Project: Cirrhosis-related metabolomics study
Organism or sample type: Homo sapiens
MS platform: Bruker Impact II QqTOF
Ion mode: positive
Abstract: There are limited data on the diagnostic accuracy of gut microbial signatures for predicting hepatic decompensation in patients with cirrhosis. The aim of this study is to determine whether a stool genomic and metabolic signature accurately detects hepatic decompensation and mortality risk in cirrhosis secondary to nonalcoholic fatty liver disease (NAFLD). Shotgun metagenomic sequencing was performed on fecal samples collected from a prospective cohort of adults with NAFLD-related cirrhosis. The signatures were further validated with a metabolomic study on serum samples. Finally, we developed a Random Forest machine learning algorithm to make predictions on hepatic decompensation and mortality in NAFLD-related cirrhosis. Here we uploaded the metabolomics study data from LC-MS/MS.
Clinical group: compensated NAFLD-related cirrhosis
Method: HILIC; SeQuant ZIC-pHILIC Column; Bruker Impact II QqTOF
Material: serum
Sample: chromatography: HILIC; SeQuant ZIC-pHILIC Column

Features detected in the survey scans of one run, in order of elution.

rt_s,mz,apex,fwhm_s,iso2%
1594,173.990,5.7e2,6,-
1595,179.047,5.4e2,5,-
1595,175.034,5.2e2,2,-
1595,177.012,4.8e2,8,-
1596,217.045,4.9e2,4,-
1601,177.067,4.0e2,2,-
1601,160.055,5.5e2,2,-
1601,179.046,5.4e2,4,-
1601,125.076,5.4e2,6,-
1602,161.035,6.7e2,5,-
1602,173.990,6.7e2,12,-
1602,162.040,4.4e2,4,-
1603,128.076,9.3e2,18,-
1603,175.034,5.6e2,9,-
1603,143.024,5.8e2,4,-
1604,217.045,6.6e2,3,-
1604,329.218,7.8e2,12,-
1607,163.024,5.7e2,13,-
1608,116.991,4.5e2,2,-
1608,126.060,4.1e2,2,-
1608,143.024,5.0e2,3,-
1608,101.013,5.3e2,3,-
1610,201.103,7.8e2,28,-
1610,73.068,6.3e2,15,-
1611,173.990,7.2e2,16,-
1611,98.999,6.1e2,9,-
1611,172.996,5.0e2,4,-
1612,315.237,6.5e2,3,-
1613,119.024,4.7e2,5,-
1614,329.218,6.6e2,15,-
1614,175.033,5.3e2,5,-
1615,179.047,4.8e2,3,-
1616,101.013,4.9e2,4,-
1616,219.078,8.4e2,31,-
1616,161.071,5.8e2,19,-
1616,125.075,4.9e2,4,-
1616,116.075,3.9e2,2,-
1617,163.024,6.1e2,10,-
1617,172.995,6.3e2,10,-
1617,104.997,6.7e2,28,-
1621,201.103,6.0e2,13,-
1622,159.002,4.8e2,14,-
1623,161.035,6.9e2,15,-
1624,143.024,7.5e2,18,-
1625,125.076,6.3e2,4,-
1626,161.071,6.3e2,5,-
1626,157.023,9.5e2,21,-
1626,161.036,6.3e2,6,-
1627,143.059,1.7e3,21,-
1629,172.995,5.7e2,9,-
1629,173.991,6.2e2,9,-
1630,101.012,8.0e2,11,-
1630,125.076,6.2e2,5,-
1632,163.024,6.1e2,4,-
1632,73.069,5.2e2,3,-
1635,201.103,6.2e2,8,-
1635,177.067,5.3e2,3,-
1636,163.023,6.9e2,2,-
1636,161.036,6.5e2,7,-
1636,132.106,5.2e2,1,-
1639,161.072,8.3e2,11,-
1639,175.034,5.9e2,8,-
1639,141.045,1.4e3,6,-
1639,143.024,6.0e2,6,-
1639,159.002,4.4e2,3,-
1639,177.065,5.3e2,3,-
1640,157.022,9.0e2,7,-
1640,435.259,7.1e2,3,-
1640,219.076,4.9e2,2,-
1641,81.035,8.9e2,9,-
1641,313.150,4.2e2,1,-
1644,82.030,5.8e2,10,-
1646,177.060,6.3e2,8,-
1646,277.186,6.2e2,9,-
1647,329.012,5.6e2,12,-
1647,680.489,2.1e3,11,-
1647,172.139,9.7e2,11,-
1647,155.112,7.5e2,12,-
1647,109.106,6.6e2,8,-
1647,221.125,5.7e2,2,-
1648,200.170,1.3e3,5,-
1648,229.187,6.4e2,7,-
1648,169.092,4.7e2,4,-
1649,194.122,6.1e2,22,-
1649,437.273,5.6e2,8,-
1649,161.102,4.7e2,6,-
1649,663.463,6.5e2,33,-
1649,244.196,4.8e2,4,-
1650,297.286,5.8e2,8,-
1651,327.015,7.5e2,38,-
1651,171.107,7.2e2,7,-
1651,459.259,5.3e2,10,-
1651,222.152,6.8e2,19,-
1651,177.061,9.8e2,34,-
1651,205.092,7.5e2,22,-
1652,125.076,6.8e2,17,-
1652,132.107,5.3e2,5,-
1652,82.030,4.8e2,5,-
1653,109.106,5.7e2,8,-
1654,454.299,4.8e2,9,-
1654,107.971,1.0e3,12,-
1656,125.076,4.6e2,2,-
1656,315.238,6.0e2,17,-
1658,454.304,5.7e2,2,-
1658,114.096,4.7e2,3,-
1659,132.107,5.8e2,7,-
1659,251.188,7.5e2,15,-
1660,229.186,5.0e2,7,-
1662,315.238,7.1e2,6,-
1662,283.270,4.8e2,13,-
1663,229.205,1.6e3,58,-
1663,415.217,6.2e2,18,-
1663,277.187,4.9e2,5,-
1664,454.299,6.4e2,4,-
1664,155.112,8.5e2,18,-
1664,329.012,6.9e2,21,-
1666,452.285,9.1e2,29,-
1666,109.106,5.6e2,5,-
1668,437.275,8.7e2,12,-
1668,251.188,6.9e2,14,-
1668,214.185,4.5e2,6,-
1668,311.300,4.4e2,4,-
1669,428.288,1.1e3,9,-
1669,159.055,6.0e2,5,-
1669,132.107,6.5e2,10,-
1669,244.200,5.6e2,6,-
1670,417.247,5.6e2,17,-
1670,277.188,5.4e2,4,-
1670,294.959,5.2e2,6,-
1670,205.093,4.7e2,4,-
1670,432.248,4.5e2,3,-
1672,454.297,5.8e2,5,-
1672,297.285,4.9e2,20,-
1673,452.282,1.2e3,4,-
1674,311.207,8.1e2,42,-
1674,109.105,7.1e2,2,-
1675,211.175,1.1e3,42,-
1675,244.197,6.0e2,3,-
1675,98.980,5.9e2,16,-
1676,313.150,9.6e2,32,-
1676,149.066,3.9e2,3,-
1677,91.058,6.7e2,14,-
1677,194.123,4.8e2,5,-
1678,496.345,7.7e2,6,-
1678,476.285,4.3e2,3,-
1678,415.220,6.6e2,25,-
1678,183.143,5.4e2,4,-
1678,226.187,5.2e2,5,-
1679,193.164,7.1e2,38,-
1679,315.238,5.9e2,8,-
1680,272.976,5.6e2,10,-
1681,132.107,6.3e2,2,-
1682,251.187,5.7e2,5,-
1682,125.076,5.5e2,9,-
1682,244.196,5.7e2,5,-
1682,663.466,5.5e2,4,-
1682,116.075,3.9e2,4,-
1683,329.011,5.1e2,7,-
1683,109.105,7.2e2,9,-
1683,131.123,5.5e2,4,-
1683,476.287,6.1e2,7,-
1684,294.959,5.4e2,4,-
1684,200.171,1.4e3,51,-
1685,244.198,4.4e2,2,-
1685,297.285,6.2e2,2,-
1687,496.348,6.8e2,6,-
1687,226.187,5.5e2,5,-
1688,459.253,5.2e2,5,-
1689,155.112,5.5e2,11,-
1690,419.262,4.1e2,6,-
1690,283.270,4.9e2,7,-
1692,411.261,1.0e3,6,-
1692,125.076,5.0e2,9,-
1693,681.495,9.9e2,14,-
1693,435.258,1.5e3,53,-
1693,132.107,6.2e2,14,-
1693,294.958,7.5e2,14,-
1693,311.299,7.4e2,5,-
1694,663.465,5.9e2,8,-
1694,327.013,4.9e2,8,-
1696,226.185,6.5e2,4,-
1696,283.269,4.9e2,9,-
1697,272.977,7.2e2,17,-
1697,109.106,6.4e2,12,-
1698,432.246,5.5e2,13,-
1698,297.288,5.6e2,2,-
1698,193.164,5.1e2,9,-
1698,229.187,5.1e2,4,-
1698,171.107,4.9e2,5,-
1699,415.218,8.1e2,10,-
1699,116.075,5.3e2,8,-
1699,205.093,4.1e2,4,-
1699,428.285,1.4e3,33,-
1699,183.144,5.3e2,2,-
1701,244.196,6.4e2,13,-
1701,433.243,6.0e2,11,-
1701,663.456,3.5e2,4,-
1701,115.116,1.2e3,3,-
1702,681.500,4.7e2,2,-
1702,417.249,6.7e2,33,-
